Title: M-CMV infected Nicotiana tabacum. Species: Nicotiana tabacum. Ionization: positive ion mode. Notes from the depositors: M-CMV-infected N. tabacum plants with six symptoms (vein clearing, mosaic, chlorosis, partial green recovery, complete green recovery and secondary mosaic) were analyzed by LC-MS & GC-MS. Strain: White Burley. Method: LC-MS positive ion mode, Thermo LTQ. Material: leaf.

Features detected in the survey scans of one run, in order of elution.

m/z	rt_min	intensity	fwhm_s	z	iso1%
618.1	2.78	1.6e4	3	-	-
497.7	2.78	1.6e4	3	-	-
267.3	2.78	1.6e4	4	-	-
463.6	2.78	1.4e4	3	-	-
663.7	2.78	1.4e4	2	-	-
585.0	2.78	1.2e4	3	-	-
505.2	2.78	1.2e4	2	-	-
873.9	2.78	1.2e4	3	-	-
231.2	2.79	5.1e4	3	-	-
589.9	2.79	2.7e4	3	-	-
653.3	2.79	2.6e4	2	1	51
421.1	2.79	1.9e4	2	-	-
751.9	2.79	1.8e4	3	-	-
380.1	2.79	1.6e4	2	-	-
389.5	2.79	1.5e4	1	-	-
315.2	2.79	1.3e4	3	-	-
608.3	2.79	1.3e4	3	-	-
567.6	2.79	1.2e4	5	-	-
362.1	2.79	1.2e4	4	-	-
194.1	2.80	5.6e4	3	-	-
339.3	2.80	2.8e4	2	-	-
340.3	2.80	2.2e4	3	-	-
488.3	2.80	1.9e4	4	-	-
225.2	2.80	1.7e4	7	-	-
275.2	2.80	1.4e4	3	-	-
573.6	2.80	1.3e4	3	-	-
462.2	2.80	1.2e4	3	-	-
437.4	2.81	2.5e4	2	-	-
379.3	2.81	1.5e4	4	-	-
352.2	2.81	1.4e4	3	-	-
575.5	2.81	1.4e4	2	-	-
282.1	2.81	1.4e4	2	-	-
353.1	2.81	5.8e4	2	1	22
358.2	2.81	5.4e4	2	1	23
374.3	2.81	3.6e4	2	-	-
313.2	2.81	2.7e4	4	-	-
429.4	2.81	2.4e4	3	-	-
641.4	2.81	1.7e4	5	-	-
438.4	2.81	1.6e4	3	-	-
588.1	2.81	1.6e4	4	1	31
656.6	2.81	1.3e4	2	-	-
405.5	2.82	4.7e4	2	-	-
424.2	2.82	4.6e4	2	-	-
320.9	2.82	3.4e4	5	-	-
273.2	2.82	1.3e4	5	-	-
578.8	2.82	1.2e4	6	-	-
265.9	2.83	5.8e4	2	1	24
295.6	2.83	4.6e4	5	-	-
427.6	2.83	3.8e4	4	-	-
175.2	2.83	3.5e4	2	-	-
375.3	2.83	2.8e4	2	-	-
442.2	2.83	1.5e4	4	-	-
452.4	2.83	1.3e4	4	-	-
174.1	2.83	3.4e4	4	-	-
309.3	2.83	2.3e4	2	-	-
271.2	2.83	1.9e4	3	-	-
310.2	2.83	1.5e4	4	-	-
398.3	2.84	3.5e4	2	-	-
317.3	2.84	2.7e4	3	-	-
302.2	2.84	2.7e4	3	-	-
132.1	2.84	2.2e4	30	-	-
303.4	2.84	2.0e4	4	-	-
347.9	2.84	1.9e4	2	-	-
640.6	2.84	1.6e4	7	-	-
235.0	2.84	1.2e4	5	-	-
301.2	2.85	3.0e4	11	-	-
360.3	2.85	1.3e4	5	-	-
497.4	2.85	1.3e4	4	-	-
473.2	2.85	1.2e4	3	-	-
451.4	2.85	1.2e4	3	-	-
318.4	2.85	1.2e4	6	-	-
214.1	2.86	3.2e4	8	-	-
425.2	2.86	3.2e4	3	-	-
148.1	2.86	1.9e4	11	-	-
578.5	2.86	1.6e4	8	1	44
564.4	2.86	1.3e4	4	-	-
340.3	2.86	6.6e4	2	-	-
339.3	2.86	3.7e4	2	-	-
189.1	2.86	3.0e4	3	-	-
341.3	2.86	2.8e4	2	-	-
380.0	2.86	1.8e4	2	-	-
245.2	2.86	1.6e4	4	-	-
134.0	2.86	1.6e4	11	-	-
361.2	2.87	1.6e4	3	-	-
472.7	2.87	1.3e4	2	-	-
356.1	2.88	4.3e4	2	-	-
337.2	2.88	1.4e4	2	-	-
355.2	2.88	1.2e4	3	-	-
440.2	2.88	6.9e4	2	1	25
286.2	2.88	2.7e4	3	-	-
390.3	2.88	2.5e4	3	-	-
82.3	2.88	1.2e4	5	-	-
222.2	2.89	5.7e4	2	-	-
218.1	2.89	2.8e4	9	-	-
160.1	2.89	2.1e4	32	-	-
80.2	2.89	1.9e4	6	-	-
600.6	2.89	1.7e4	3	1	45
395.4	2.89	1.5e4	5	-	-
368.2	2.89	1.5e4	5	-	-
641.0	2.89	1.3e4	4	-	-
416.3	2.90	4.8e4	2	-	-
227.1	2.90	2.0e4	3	-	-
233.3	2.90	1.6e4	5	-	-
367.2	2.90	1.4e4	4	-	-
395.1	2.90	1.2e4	4	-	-
317.3	2.91	4.0e4	2	-	-
705.4	2.91	3.5e4	2	1	41
219.2	2.91	2.3e4	4	-	-
230.1	2.91	2.3e4	4	-	-
297.0	2.91	2.0e4	6	-	-
295.2	2.91	3.5e4	4	-	-
506.1	2.91	2.3e4	2	1	41
260.1	2.92	2.2e4	6	-	-
667.0	2.92	1.4e4	2	-	-
217.1	2.93	4.5e4	3	-	-
574.1	2.93	2.6e4	3	-	-
240.1	2.93	2.3e4	2	-	-
521.9	2.93	2.1e4	3	-	-
396.0	2.93	1.6e4	3	-	-
446.2	2.94	2.1e4	4	-	-
782.6	2.94	1.3e4	8	-	-
660.0	2.95	2.0e4	4	-	-
290.1	2.95	1.6e4	4	-	-
659.0	2.95	1.5e4	5	-	-
365.2	2.96	3.7e4	3	1	26
360.3	2.96	2.3e4	3	-	-
124.0	2.97	6.2e4	12	-	-
399.4	2.97	4.9e4	2	-	-
166.1	2.97	4.2e4	6	-	-
364.2	2.97	1.9e4	2	-	-
125.0	2.97	1.5e4	11	-	-
480.2	2.97	1.3e4	5	-	-
369.2	2.97	1.7e4	2	-	-
297.2	2.97	1.6e4	2	-	-
593.0	2.97	1.5e4	8	-	-
758.5	2.97	1.5e4	4	1	35
401.9	2.97	1.2e4	5	-	-
375.0	2.98	3.6e4	3	-	-
431.4	2.98	3.3e4	2	1	40
376.1	2.98	3.3e4	2	-	-
579.2	2.98	2.1e4	2	-	-
359.3	2.98	2.0e4	4	-	-
460.5	2.98	1.7e4	2	-	-
570.4	2.98	1.6e4	2	-	-
426.4	2.98	1.6e4	2	-	-
317.3	2.98	1.5e4	4	-	-
612.2	2.98	1.3e4	3	-	-
82.9	2.99	5.6e4	5	-	-
521.8	2.99	5.0e4	3	-	-
505.1	2.99	2.2e4	4	-	-
303.4	2.99	2.1e4	9	-	-
590.0	2.99	1.7e4	2	-	-
482.4	2.99	1.6e4	2	-	-
611.5	2.99	1.5e4	3	-	-
381.3	2.99	1.5e4	2	-	-
538.2	2.99	1.4e4	5	-	-
344.0	2.99	1.4e4	3	-	-
592.0	2.99	1.3e4	2	-	-
782.2	2.99	1.2e4	6	1	72
522.0	2.99	6.2e4	2	1	55
523.9	2.99	5.8e4	2	1	27
231.2	2.99	4.8e4	2	-	-
275.4	2.99	4.2e4	2	-	-
731.8	2.99	3.5e4	3	-	-
318.8	2.99	3.4e4	2	-	-
277.3	2.99	3.2e4	2	-	-
276.3	2.99	2.5e4	2	-	-
510.7	2.99	2.5e4	2	-	-
274.3	2.99	2.3e4	2	-	-
627.0	2.99	2.3e4	2	-	-
575.7	2.99	2.0e4	2	1	49
629.0	2.99	2.0e4	4	-	-
769.9	2.99	1.9e4	2	1	38
787.2	2.99	1.9e4	3	1	57
328.3	2.99	1.8e4	5	-	-
503.7	2.99	1.4e4	4	-	-
306.1	2.99	1.4e4	3	-	-
319.9	2.99	1.3e4	2	-	-
329.5	2.99	1.2e4	4	-	-
508.7	2.99	1.2e4	1	-	-
462.2	2.99	1.2e4	11	-	-
730.0	3.00	4.4e4	3	1	18
486.0	3.00	3.0e4	3	-	-
434.1	3.00	2.9e4	2	-	-
316.3	3.00	2.8e4	2	-	-
473.0	3.00	1.9e4	5	-	-
374.3	3.00	1.9e4	3	-	-
629.6	3.00	1.8e4	4	-	-
574.0	3.00	1.8e4	2	-	-
504.2	3.00	1.8e4	2	-	-
789.9	3.00	1.6e4	4	1	51
797.5	3.00	1.5e4	2	-	-
588.0	3.00	1.4e4	4	-	-
572.9	3.00	1.3e4	2	-	-
264.0	3.00	1.3e4	4	-	-
475.1	3.00	1.2e4	4	-	-
292.2	3.00	1.2e4	5	-	-
558.3	3.00	1.2e4	4	-	-
632.0	3.01	6.1e4	2	1	45
630.1	3.01	5.3e4	3	1	59
580.4	3.01	2.5e4	3	1	46
346.2	3.01	1.8e4	4	-	-
672.5	3.01	1.6e4	2	-	-
600.4	3.01	1.3e4	7	-	-
433.2	3.01	1.3e4	6	-	-
511.2	3.01	1.2e4	3	-	-
404.0	3.01	5.8e4	3	-	-
144.1	3.01	1.9e4	33	-	-
403.4	3.02	2.9e4	3	-	-
464.2	3.02	2.5e4	3	1	36
672.0	3.02	1.8e4	4	-	-
415.1	3.03	5.0e4	2	1	31
392.1	3.03	3.2e4	13	-	-
497.8	3.03	1.5e4	2	-	-
518.5	3.03	1.4e4	4	-	-
603.8	3.03	1.4e4	3	-	-
414.1	3.03	5.7e4	2	-	-
142.1	3.03	5.5e4	3	-	-
413.2	3.03	4.5e4	2	-	-
212.2	3.03	3.2e4	4	-	-
393.0	3.03	2.4e4	2	1	42
552.9	3.03	2.4e4	2	-	-
559.3	3.03	2.3e4	2	1	55
313.3	3.03	2.2e4	5	-	-
536.3	3.03	1.8e4	6	-	-
659.5	3.03	1.8e4	2	-	-
308.4	3.03	1.5e4	1	-	-
578.5	3.03	1.4e4	7	-	-
553.8	3.04	5.6e4	2	1	35
519.3	3.04	5.4e4	2	1	43
606.9	3.04	3.9e4	2	1	41
142.2	3.04	3.8e4	2	-	-
179.2	3.04	1.7e4	15	-	-
626.4	3.04	1.7e4	3	1	46
281.2	3.04	1.6e4	13	-	-
195.1	3.05	6.1e4	10	-	-
799.2	3.05	5.1e4	1	-	-
606.2	3.05	3.1e4	2	-	-
190.1	3.05	2.4e4	13	-	-
260.2	3.05	2.3e4	3	-	-
389.1	3.05	2.1e4	3	-	-
605.2	3.05	2.1e4	3	-	-
489.5	3.05	2.0e4	2	-	-
794.9	3.05	1.9e4	2	-	-
442.1	3.05	1.4e4	5	-	-
473.6	3.05	1.3e4	3	-	-
225.2	3.06	2.0e4	3	-	-
586.1	3.06	1.8e4	3	-	-
330.1	3.06	1.7e4	8	-	-
591.5	3.06	1.7e4	2	1	53
505.4	3.06	1.7e4	2	-	-
473.2	3.06	1.5e4	2	-	-
410.3	3.06	1.4e4	4	-	-
337.2	3.06	1.9e4	4	-	-
233.3	3.06	1.5e4	5	-	-
352.2	3.06	1.4e4	6	-	-
311.5	3.06	1.3e4	6	-	-
265.4	3.06	1.3e4	7	-	-
522.1	3.06	1.2e4	4	-	-
443.5	3.07	3.7e4	2	1	32
256.2	3.07	2.2e4	4	-	-
149.1	3.07	2.0e4	13	-	-
258.2	3.07	1.7e4	6	-	-
300.2	3.07	1.6e4	2	-	-
80.2	3.07	1.4e4	4	-	-
375.3	3.08	3.8e4	2	1	34
162.0	3.08	3.0e4	4	-	-
138.0	3.08	2.2e4	4	-	-
307.3	3.08	1.6e4	3	-	-
145.1	3.08	2.0e4	13	-	-
496.5	3.09	3.6e4	2	-	-
176.1	3.09	3.4e4	4	-	-
85.1	3.09	2.9e4	35	-	-
497.5	3.09	2.7e4	2	1	50
462.3	3.09	1.8e4	4	-	-
495.6	3.09	1.5e4	8	-	-
262.2	3.09	1.5e4	4	-	-
401.1	3.10	6.9e4	8	1	30
736.0	3.10	5.4e4	4	1	68
114.1	3.10	2.1e4	13	-	-
540.3	3.10	1.6e4	3	-	-
669.5	3.11	1.5e4	3	-	-
318.2	3.11	1.2e4	4	-	-
266.1	3.12	5.2e4	2	-	-
768.8	3.12	3.1e4	1	1	23
133.0	3.12	2.2e4	35	-	-
668.7	3.12	2.2e4	5	-	-
223.1	3.12	1.8e4	8	-	-
294.1	3.12	1.6e4	6	-	-
482.3	3.12	1.3e4	4	-	-
84.0	3.12	4.7e4	48	-	-
768.0	3.12	1.7e4	2	-	-
743.6	3.12	1.4e4	4	1	24
736.3	3.13	4.4e4	2	-	-
347.4	3.13	3.1e4	3	-	-
503.3	3.13	1.5e4	4	-	-
126.1	3.13	1.3e4	10	-	-
346.3	3.14	3.7e4	3	-	-
418.2	3.14	3.6e4	2	1	34
348.3	3.14	2.3e4	3	-	-
596.5	3.14	1.9e4	5	1	38
283.2	3.14	1.3e4	4	-	-
278.6	3.15	4.8e4	3	-	-
282.3	3.15	2.6e4	2	-	-
442.5	3.15	2.0e4	3	-	-
117.1	3.15	1.6e4	16	-	-
405.2	3.15	1.5e4	3	-	-
375.8	3.15	1.4e4	4	-	-
467.2	3.15	1.2e4	4	-	-
536.5	3.15	6.6e4	2	-	-
105.1	3.15	4.0e4	8	-	-
476.6	3.15	2.7e4	3	-	-
147.1	3.15	2.6e4	48	-	-
553.4	3.15	2.4e4	3	-	-
345.3	3.15	1.4e4	2	-	-
390.4	3.15	1.4e4	7	-	-
463.0	3.15	1.2e4	5	-	-
356.0	3.16	4.3e4	3	1	29
257.2	3.16	2.9e4	2	-	-
340.1	3.16	2.7e4	3	1	25
303.5	3.16	2.4e4	6	-	-
395.3	3.16	1.7e4	4	-	-
477.5	3.16	1.6e4	6	-	-
432.1	3.17	6.5e4	2	-	-
437.4	3.17	3.2e4	2	-	-
104.0	3.17	2.9e4	13	-	-
340.3	3.17	2.3e4	5	1	30
552.7	3.17	2.1e4	3	-	-
361.4	3.17	1.7e4	3	-	-
376.2	3.17	1.7e4	2	-	-
349.4	3.17	1.6e4	2	-	-
125.0	3.17	1.5e4	13	-	-
238.2	3.18	6.1e4	2	-	-
101.0	3.18	1.6e4	30	-	-
308.5	3.18	1.5e4	2	-	-
495.0	3.18	1.5e4	7	-	-
131.1	3.18	1.4e4	13	-	-
295.7	3.18	4.9e4	16	-	-
400.2	3.18	2.8e4	3	-	-
620.1	3.18	2.0e4	3	-	-
436.5	3.18	1.8e4	4	-	-
405.4	3.18	1.7e4	9	-	-
366.3	3.18	1.3e4	4	-	-
193.1	3.19	5.4e4	2	-	-
323.4	3.19	1.7e4	2	-	-
487.2	3.20	2.3e4	8	-	-
654.4	3.20	2.1e4	2	-	-
694.4	3.20	1.2e4	2	-	-
710.4	3.20	2.1e4	2	1	52
379.1	3.20	1.7e4	5	-	-
262.2	3.21	2.0e4	3	-	-
155.1	3.21	1.7e4	17	-	-
538.2	3.22	3.1e4	2	-	-
511.7	3.22	3.1e4	3	1	36
156.1	3.22	2.6e4	2	-	-
720.5	3.22	2.0e4	2	-	-
510.7	3.22	2.0e4	3	-	-
539.1	3.22	1.9e4	3	-	-
353.3	3.22	1.6e4	3	-	-
349.3	3.22	1.5e4	3	-	-
445.2	3.22	1.4e4	11	-	-
447.2	3.22	1.4e4	3	-	-
171.1	3.22	3.9e4	23	-	-
297.5	3.22	2.2e4	3	-	-
470.4	3.22	1.9e4	2	-	-
299.2	3.22	1.6e4	3	-	-
276.1	3.22	1.5e4	2	-	-
477.0	3.22	1.5e4	3	-	-
757.2	3.22	1.3e4	2	-	-
490.5	3.22	1.3e4	5	-	-
298.1	3.23	4.5e4	2	-	-
540.1	3.23	2.6e4	3	-	-
483.9	3.23	2.4e4	2	-	-
872.0	3.23	1.7e4	3	-	-
360.3	3.23	1.4e4	5	-	-
248.1	3.23	1.3e4	5	-	-
889.5	3.23	1.2e4	3	1	51
700.2	3.24	4.8e4	2	1	36
359.3	3.24	1.7e4	3	-	-
397.2	3.25	2.4e4	2	-	-
211.2	3.25	2.3e4	3	-	-
422.1	3.25	2.1e4	3	-	-
370.3	3.25	1.5e4	2	-	-
189.1	3.25	5.7e4	4	-	-
214.0	3.25	4.6e4	2	-	-
439.6	3.25	1.8e4	4	-	-
516.4	3.25	1.5e4	3	-	-
373.3	3.25	1.4e4	3	-	-
462.3	3.25	1.4e4	3	-	-
492.2	3.26	5.9e4	2	1	26
434.2	3.26	4.8e4	2	1	35
347.3	3.26	3.1e4	2	-	-
466.8	3.26	3.1e4	1	1	42
519.0	3.26	2.5e4	2	-	-
231.2	3.26	2.2e4	2	-	-
439.3	3.26	2.2e4	5	-	-
807.5	3.26	2.0e4	2	-	-
489.4	3.26	1.7e4	4	-	-
498.5	3.26	1.7e4	2	-	-
269.1	3.26	1.6e4	5	-	-
